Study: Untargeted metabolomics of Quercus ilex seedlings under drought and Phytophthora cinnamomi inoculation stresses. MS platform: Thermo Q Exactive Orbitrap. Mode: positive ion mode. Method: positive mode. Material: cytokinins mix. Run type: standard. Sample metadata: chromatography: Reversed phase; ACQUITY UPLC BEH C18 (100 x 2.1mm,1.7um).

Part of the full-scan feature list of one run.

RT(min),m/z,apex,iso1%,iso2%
5.98,72.0807,1.3e5,-,-
5.98,84.0888,1.0e5,-,-
5.98,75.0997,8.9e4,-,-
5.98,165.9749,8.0e4,-,-
6.00,149.8749,1.9e5,-,-
6.00,245.1285,1.1e5,-,-
6.00,164.0011,9.1e4,-,-
6.01,130.9650,7.5e5,-,-
6.01,171.1490,4.6e5,-,-
6.01,195.0872,2.3e5,-,-
6.01,117.5857,2.2e5,-,-
6.01,189.0371,1.8e5,-,-
6.01,111.0552,1.1e5,-,-
6.01,147.0440,9.5e4,-,-
6.03,137.0250,1.8e5,-,-
6.03,269.1358,1.5e5,-,-
6.03,165.9878,9.2e4,-,-
6.04,223.1302,7.1e5,-,-
6.04,191.1040,2.9e5,-,-
6.04,181.0708,1.4e5,-,-
6.04,155.0340,1.1e5,-,-
6.05,83.0854,1.4e6,-,-
6.05,116.9814,3.3e5,-,-
6.05,171.0259,1.2e5,-,-
6.05,138.0173,1.1e5,-,-
6.05,98.9807,1.0e5,-,-
6.05,117.9820,1.0e5,-,-
6.07,133.1011,1.5e5,-,-
6.07,178.9806,1.1e5,-,-
6.07,157.0172,9.2e4,-,-
6.07,184.1695,8.9e4,-,-
6.08,271.1515,7.8e4,-,-
6.09,237.1095,4.0e5,-,-
6.09,163.9835,1.5e5,-,-
6.09,329.1569,1.4e5,-,-
6.09,98.9873,1.2e5,-,-
6.09,199.0573,1.1e5,-,-
6.11,354.8667,1.2e5,-,-
6.11,225.1093,1.1e5,-,-
6.11,128.0191,9.9e4,-,-
6.11,193.1198,9.1e4,-,-
6.12,255.1200,2.6e5,-,-
6.12,116.1070,9.7e4,-,-
6.12,135.0438,7.9e4,-,-
6.13,130.9650,7.8e5,-,-
6.13,97.0647,1.5e5,-,-
6.15,247.2014,8.5e5,-,-
6.15,170.1173,5.6e5,-,-
6.16,171.0625,1.1e5,-,-
6.16,203.0162,9.6e4,-,-
6.18,298.9603,1.4e5,-,-
6.18,107.0014,1.2e5,-,-
6.19,251.1251,1.7e5,-,-
6.19,267.1201,1.6e5,-,-
6.19,255.1564,1.1e5,-,-
6.19,246.9435,1.1e5,-,-
6.19,128.9800,9.4e4,-,-
6.20,167.1067,2.8e5,-,-
6.20,311.1462,1.8e5,-,-
6.23,220.1306,1.3e6,-,-
6.23,198.1488,8.0e5,-,-
6.23,217.1433,6.0e5,-,-
6.23,203.1277,3.2e5,-,-
6.23,149.0183,2.6e5,-,-
6.23,206.1386,1.9e5,-,-
6.23,189.1120,1.8e5,-,-
6.23,171.1013,1.5e5,-,-
6.23,257.1468,1.4e5,-,-
6.23,163.9836,1.3e5,-,-
6.24,229.1407,2.1e5,-,-
6.24,103.0388,1.0e5,-,-
6.26,163.0389,4.2e5,-,-
6.26,217.0470,3.0e5,-,-
6.26,164.9727,1.0e5,-,-
6.26,283.2630,1.0e5,-,-
6.26,158.0810,9.8e4,-,-
6.26,104.0704,8.8e4,-,-
6.27,130.9650,6.6e5,-,-
6.27,197.0418,1.5e5,-,-
6.27,203.0163,9.0e4,-,-
6.28,172.1330,1.9e5,-,-
6.28,118.9823,1.6e5,-,-
6.28,197.1166,1.5e5,-,-
6.28,295.1516,9.2e4,-,-
6.30,227.1250,8.1e5,-,-
6.30,195.0988,6.8e5,-,-
6.30,187.1327,4.6e5,-,-
6.31,173.1171,1.6e5,-,-
6.31,149.0960,1.2e5,-,-
6.31,136.0732,1.0e5,-,-
6.31,75.0997,8.5e4,-,-
6.31,124.9722,8.4e4,-,-
6.33,180.0281,1.8e5,-,-
6.34,116.9820,2.9e5,-,-
6.34,311.1463,1.8e5,-,-
6.34,334.2223,1.1e5,-,-
6.35,155.1065,5.4e5,-,-
6.35,213.1458,2.8e5,-,-
6.35,89.1072,2.0e5,-,-
6.35,127.1116,1.8e5,-,-
6.35,143.9505,1.3e5,-,-
6.35,100.9566,1.1e5,-,-
6.37,249.1095,4.0e5,-,-
6.37,272.1854,2.6e5,-,-
6.37,183.1379,1.2e5,-,-
6.37,151.0753,1.2e5,-,-
6.38,195.1018,5.0e5,-,-
6.38,157.0495,2.8e5,-,-
6.38,133.0647,1.4e5,-,-
6.38,126.9813,1.2e5,-,-
6.38,392.2873,1.1e5,-,-
6.38,288.9231,9.8e4,-,-
6.39,135.0231,4.2e5,-,-
6.39,109.0647,2.2e5,-,-
6.39,251.9091,1.7e5,-,-
6.39,155.0339,1.2e5,-,-
6.39,173.9807,1.1e5,-,-
6.39,158.0811,9.1e4,-,-
6.41,116.9816,2.9e5,-,-
6.41,180.0864,2.9e5,-,-
6.41,207.0987,1.2e5,-,-
6.41,147.0502,1.2e5,-,-
6.41,329.1936,9.4e4,-,-
6.42,231.0113,2.3e5,-,-
6.42,104.0705,1.0e5,-,-
6.43,109.0647,2.3e5,-,-
6.43,144.0655,1.3e5,-,-
6.43,152.0705,1.2e5,-,-
6.43,98.9874,1.1e5,-,-
6.43,369.1883,8.5e4,-,-
6.45,116.9901,3.2e5,-,-
6.45,149.0184,2.7e5,-,-
6.45,339.1412,2.0e5,-,-
6.45,196.0124,9.5e4,-,-
6.46,256.1308,9.1e5,-,-
6.46,109.1011,7.4e5,-,-
6.46,130.9651,7.2e5,-,-
6.46,187.1327,6.1e5,-,-
6.46,137.0960,3.0e5,-,-
6.46,119.0854,1.4e5,-,-
6.46,203.1276,1.3e5,-,-
6.47,404.2428,2.3e5,-,-
6.47,144.1382,1.7e5,-,-
6.47,200.9471,8.9e4,-,-
6.49,241.2035,3.0e5,-,-
6.49,128.0705,1.7e5,-,-
6.49,235.1691,1.5e5,-,-
6.49,165.0880,1.3e5,-,-
6.49,171.1017,1.3e5,-,-
6.49,86.0599,1.1e5,-,-
6.49,117.9814,1.1e5,-,-
6.50,330.2062,2.0e5,-,-
6.53,217.0469,1.0e5,-,-
6.54,334.1157,4.4e5,-,-
6.54,116.9816,3.3e5,-,-
6.54,106.9636,1.1e5,-,-
6.54,216.9110,1.1e5,-,-
6.54,141.0024,9.1e4,-,-
6.56,323.1463,1.6e5,-,-
6.56,94.0650,1.5e5,-,-
6.56,107.9714,1.0e5,-,-
6.57,209.0808,1.2e5,-,-
6.57,279.9551,8.6e4,-,-
6.58,267.1201,1.3e5,-,-
6.58,209.0332,1.1e5,-,-
6.60,255.1490,1.5e5,-,-
6.60,216.9793,1.2e5,-,-
6.60,146.0599,1.1e5,-,-
6.60,190.9789,9.2e4,-,-
6.60,104.0704,8.6e4,-,-
6.61,242.8732,1.2e5,-,-
6.62,327.1777,5.3e5,-,-
6.62,199.0573,1.1e5,-,-
6.62,163.9835,1.1e5,-,-
6.62,223.0935,1.1e5,-,-
6.62,163.0500,1.0e5,-,-
6.64,149.0187,2.4e5,-,-
6.64,173.9808,1.2e5,-,-
6.64,367.1723,1.2e5,-,-
6.65,151.0753,9.6e4,-,-
6.66,211.0938,7.6e5,-,-
6.66,189.1120,3.9e5,-,-
6.66,109.0647,3.8e5,-,-
6.66,151.1116,3.2e5,-,-
6.66,197.1536,1.4e5,-,-
6.66,155.0705,9.8e4,-,-
6.68,237.1095,4.0e5,-,-
6.68,116.9901,3.1e5,-,-
6.68,237.1715,2.5e5,-,-
6.68,111.0804,2.4e5,-,-
6.68,225.1468,1.2e5,-,-
6.68,144.1018,1.0e5,-,-
6.68,114.0399,8.4e4,-,-
6.69,149.0961,1.2e5,-,-
6.69,98.9870,1.1e5,-,-
6.69,239.0887,1.0e5,-,-
6.71,331.2089,2.9e5,-,-
6.71,265.9394,1.3e5,-,-
6.71,228.9783,1.0e5,-,-
6.71,239.1250,1.0e5,-,-
6.72,200.1644,4.1e5,-,-
6.72,208.0942,1.5e5,-,-
6.73,205.0030,1.0e6,-,-
6.73,373.2055,5.6e5,-,-
6.73,254.1724,5.3e5,-,-
6.73,222.1462,4.3e5,-,-
6.73,327.1412,3.4e5,-,-
6.73,309.2270,1.9e5,-,-
6.73,350.2171,1.3e5,-,-
6.73,197.1173,9.9e4,-,-
6.73,214.9881,9.8e4,-,-
6.75,238.1643,1.1e5,-,-
6.75,75.0997,1.0e5,-,-
6.76,157.0496,2.6e5,-,-
6.76,118.0942,1.4e5,-,-
6.76,185.1535,1.3e5,-,-
6.76,216.9557,1.2e5,-,-
6.76,242.8732,1.2e5,-,-
6.76,126.9714,1.1e5,-,-
6.76,111.0552,1.1e5,-,-
6.76,247.0121,1.0e5,-,-
6.76,154.0473,9.9e4,-,-
6.77,258.1495,2.2e5,-,-
6.77,256.8896,1.4e5,-,-
6.77,295.1515,1.3e5,-,-
6.79,203.0314,1.2e5,-,-
6.80,195.0988,3.0e5,-,-
6.80,197.1144,2.6e5,-,-
6.80,367.1361,1.6e5,-,-
6.81,156.0419,3.9e5,-,-
6.81,149.0180,2.6e5,-,-
6.81,354.8666,1.2e5,-,-
6.83,315.1779,1.3e5,-,-
6.83,106.9635,1.2e5,-,-
6.84,251.1251,1.2e5,-,-
6.84,98.9872,1.0e5,-,-
6.84,119.0552,1.0e5,-,-
6.85,241.0291,1.0e6,-,-
6.85,219.0473,6.8e5,-,-
6.85,369.1882,1.5e5,-,-
6.85,85.9628,1.2e5,-,-
6.85,116.9480,9.5e4,-,-
6.85,163.9943,9.4e4,-,-
6.85,332.8845,9.2e4,-,-
6.85,283.2630,9.2e4,-,-
6.85,209.0805,8.3e4,-,-
6.87,130.9651,7.1e5,-,-
6.88,109.0647,2.1e5,-,-
6.88,288.9151,1.5e5,-,-
6.88,127.0501,1.1e5,-,-
6.90,178.9806,1.4e5,-,-
6.90,271.1514,1.4e5,-,-
6.90,131.9908,9.6e4,-,-
6.91,183.0268,1.5e5,-,-
6.91,155.0705,1.1e5,-,-
6.91,147.0503,1.1e5,-,-
6.91,126.9812,1.0e5,-,-
6.92,207.1383,2.6e5,-,-
6.92,171.0652,1.4e5,-,-
6.92,164.0012,1.3e5,-,-
6.92,392.2874,1.1e5,-,-
6.92,227.0885,1.0e5,-,-
6.92,128.9801,9.8e4,-,-
6.92,107.0371,9.3e4,-,-
6.92,133.0292,8.1e4,-,-
6.94,277.1410,3.2e5,-,-
6.94,181.1225,1.7e5,-,-
6.94,185.1534,1.2e5,-,-
6.94,222.1124,1.2e5,-,-
6.94,145.0860,1.0e5,-,-
6.94,136.1120,1.0e5,-,-
6.95,311.1464,1.3e5,-,-
6.96,234.1461,1.8e5,-,-
6.96,228.9783,1.0e5,-,-
6.98,489.2641,3.4e5,-,-
6.98,255.1569,1.4e5,-,-
6.98,207.0988,1.1e5,-,-
6.98,133.1011,1.0e5,-,-
6.98,100.9567,9.0e4,-,-
6.98,151.0753,8.5e4,-,-
6.99,225.1095,5.0e5,-,-
6.99,193.1196,4.3e5,-,-
6.99,231.1589,2.5e5,-,-
6.99,253.1409,1.7e5,-,-
7.00,133.0647,9.9e4,-,-
7.00,260.0010,8.4e4,-,-
7.02,237.1458,4.3e5,-,-
7.02,157.0496,2.8e5,-,-
7.02,233.0912,1.5e5,-,-
7.02,163.0500,1.1e5,-,-
7.02,216.9557,1.1e5,-,-
7.03,227.1250,6.5e5,-,-
7.03,266.1725,3.6e5,-,-
7.03,203.0314,1.0e5,-,-
7.03,107.9714,9.2e4,-,-
7.04,219.0262,1.1e5,-,-
7.04,201.0731,1.1e5,-,-
7.04,173.9809,1.0e5,-,-
7.04,130.0175,9.8e4,-,-
7.06,135.9816,1.2e5,-,-
7.06,345.9059,9.3e4,-,-
7.07,233.1145,2.1e5,-,-
7.07,113.0344,1.1e5,-,-
7.09,97.1011,5.6e5,-,-
7.09,177.0881,2.6e5,-,-
7.09,133.0398,9.0e4,-,-
7.10,152.0706,1.1e5,-,-
7.10,214.9883,9.2e4,-,-
7.11,149.0183,3.7e5,-,-
7.11,167.0493,3.3e5,-,-
7.11,182.1021,3.2e5,-,-
7.11,135.1167,2.1e5,-,-
7.11,107.0014,1.3e5,-,-
7.11,298.9151,9.5e4,-,-
7.13,106.9636,1.2e5,-,-
7.13,225.9996,9.6e4,-,-
7.14,116.3910,3.1e5,-,-
7.14,128.0191,1.4e5,-,-
7.14,136.0617,1.1e5,-,-
7.14,184.9769,9.5e4,-,-
7.14,136.0732,8.9e4,-,-
7.15,293.9344,1.7e5,-,-
7.15,173.0416,1.1e5,-,-
7.17,116.9901,4.0e5,-,-
7.17,127.0752,1.9e5,-,-
7.18,130.9651,6.9e5,-,-
7.18,115.1117,2.1e5,-,-
7.18,255.1200,9.8e4,-,-
7.19,254.1725,5.7e5,-,-
7.19,147.9518,1.4e5,-,-
7.19,144.1018,1.3e5,-,-
7.19,239.0886,1.1e5,-,-
7.19,214.9989,1.0e5,-,-
7.22,225.1095,1.0e6,-,-
7.22,217.1433,4.4e5,-,-
7.22,203.1276,3.4e5,-,-
7.22,165.0912,1.3e5,-,-
7.22,269.1358,1.1e5,-,-
7.22,163.9693,1.1e5,-,-
7.22,100.9566,8.7e4,-,-
7.23,227.1614,1.6e5,-,-
7.23,281.1359,1.3e5,-,-
7.25,159.0157,4.2e5,-,-
7.25,198.0971,2.4e5,-,-
7.25,94.0651,1.3e5,-,-
7.25,137.1324,1.1e5,-,-
7.26,246.9890,2.8e5,-,-
7.26,265.9395,1.2e5,-,-
7.26,151.0753,1.0e5,-,-
7.28,149.8747,3.9e5,-,-
7.28,117.5856,3.8e5,-,-
7.28,148.1574,3.3e5,-,-
7.28,251.1250,1.2e5,-,-
7.28,116.9481,1.0e5,-,-
7.29,187.1327,5.0e5,-,-
7.29,144.1382,3.9e5,-,-
7.29,152.0055,1.7e5,-,-
7.29,298.9603,1.3e5,-,-
7.29,119.0854,1.2e5,-,-
7.29,282.9048,9.3e4,-,-
7.29,99.4509,8.6e4,-,-
7.30,209.1146,9.8e5,-,-
7.30,148.1559,3.9e5,-,-
7.30,201.1484,1.5e5,-,-
7.30,159.0652,1.4e5,-,-
7.30,195.1003,1.4e5,-,-
7.30,130.0862,1.3e5,-,-
7.30,228.9783,1.3e5,-,-
7.30,107.0014,1.3e5,-,-
7.30,98.9868,1.3e5,-,-
7.30,163.0500,1.3e5,-,-
7.30,160.9898,1.1e5,-,-
7.30,72.0807,1.0e5,-,-
7.30,102.0549,9.2e4,-,-
7.32,116.3902,3.8e5,-,-
7.32,117.5865,3.8e5,-,-
7.32,149.8761,3.5e5,-,-
7.32,133.1010,2.5e5,-,-
7.32,126.0549,1.0e5,-,-
7.34,215.1640,1.5e5,-,-
7.34,169.0497,1.4e5,-,-
7.36,253.1409,1.1e5,-,-
7.37,200.0930,7.6e5,-,-
7.38,268.1882,5.0e5,-,-
7.38,236.1619,3.0e5,-,-
7.38,214.1800,2.6e5,-,-
7.38,195.1350,1.3e5,-,-
7.38,98.9869,1.1e5,-,-
7.41,225.1095,1.3e6,-,-
7.41,203.1276,5.9e5,-,-
7.41,116.3907,2.7e5,-,-
7.41,148.1569,2.6e5,-,-
7.41,389.2507,1.4e5,-,-
7.41,106.0404,1.1e5,-,-
7.42,191.1640,4.8e5,-,-
7.42,116.9814,4.3e5,-,-
7.42,159.0157,4.1e5,-,-
7.42,139.0752,1.6e5,-,-
7.42,185.1535,1.4e5,-,-
7.42,247.0120,1.3e5,-,-
